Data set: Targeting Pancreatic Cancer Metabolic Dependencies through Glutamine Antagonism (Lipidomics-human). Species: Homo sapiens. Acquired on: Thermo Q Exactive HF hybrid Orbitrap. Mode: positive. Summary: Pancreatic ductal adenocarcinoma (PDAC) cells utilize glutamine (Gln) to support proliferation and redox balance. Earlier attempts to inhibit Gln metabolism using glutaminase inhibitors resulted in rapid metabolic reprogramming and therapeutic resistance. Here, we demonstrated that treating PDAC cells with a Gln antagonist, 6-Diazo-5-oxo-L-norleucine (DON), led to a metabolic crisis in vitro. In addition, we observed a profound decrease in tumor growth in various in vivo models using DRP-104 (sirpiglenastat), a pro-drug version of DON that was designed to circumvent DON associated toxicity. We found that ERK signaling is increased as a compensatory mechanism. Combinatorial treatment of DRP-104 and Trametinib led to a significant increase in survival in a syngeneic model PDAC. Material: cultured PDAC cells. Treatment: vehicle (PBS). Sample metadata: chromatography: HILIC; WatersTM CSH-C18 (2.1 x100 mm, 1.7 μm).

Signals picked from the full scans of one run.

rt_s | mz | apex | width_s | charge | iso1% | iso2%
262 | 113.071 | 3.9e4 | 21 | - | - | -
262 | 77.752 | 3.4e4 | 8 | - | - | -
262 | 146.060 | 3.1e4 | 20 | - | - | -
262 | 341.396 | 3.0e4 | 67 | - | - | -
262 | 306.290 | 2.9e4 | 42 | - | - | -
262 | 160.108 | 2.5e4 | 17 | - | - | -
262 | 190.050 | 1.9e4 | 54 | - | - | -
264 | 121.529 | 3.4e4 | 9 | - | - | -
264 | 79.042 | 2.4e4 | 92 | - | - | -
264 | 77.753 | 2.2e4 | 17 | - | - | -
266 | 124.052 | 6.4e4 | 16 | - | - | -
266 | 214.253 | 2.8e4 | 34 | - | - | -
266 | 119.061 | 2.8e4 | 17 | - | - | -
266 | 486.030 | 2.0e4 | 17 | - | - | -
267 | 80.050 | 7.1e4 | 20 | - | - | -
267 | 77.752 | 3.1e4 | 49 | - | - | -
267 | 305.302 | 2.9e4 | 35 | - | - | -
268 | 125.107 | 6.3e4 | 76 | - | - | -
268 | 90.056 | 4.7e4 | 17 | - | - | -
268 | 77.753 | 2.4e4 | 9 | - | - | -
268 | 77.741 | 2.3e4 | 39 | - | - | -
268 | 77.786 | 2.0e4 | 23 | - | - | -
270 | 121.527 | 3.8e4 | 12 | - | - | -
270 | 121.484 | 3.5e4 | 19 | - | - | -
270 | 121.505 | 2.4e4 | 9 | - | - | -
272 | 102.055 | 2.6e4 | 36 | - | - | -
274 | 97.040 | 1.5e5 | 15 | - | - | -
274 | 123.081 | 8.3e4 | 9 | - | - | -
274 | 212.040 | 5.6e4 | 18 | - | - | -
274 | 124.041 | 2.9e4 | 41 | - | - | -
274 | 108.081 | 2.8e4 | 34 | - | - | -
275 | 74.072 | 1.6e5 | 64 | - | - | -
275 | 111.092 | 8.0e4 | 222 | - | - | -
275 | 85.077 | 7.0e4 | 189 | - | - | -
275 | 99.092 | 6.5e4 | 211 | - | - | -
275 | 230.150 | 4.9e4 | 32 | - | - | -
275 | 139.098 | 3.9e4 | 24 | - | - | -
275 | 112.076 | 3.6e4 | 38 | - | - | -
275 | 101.108 | 2.2e4 | 65 | - | - | -
276 | 107.061 | 2.2e4 | 31 | - | - | -
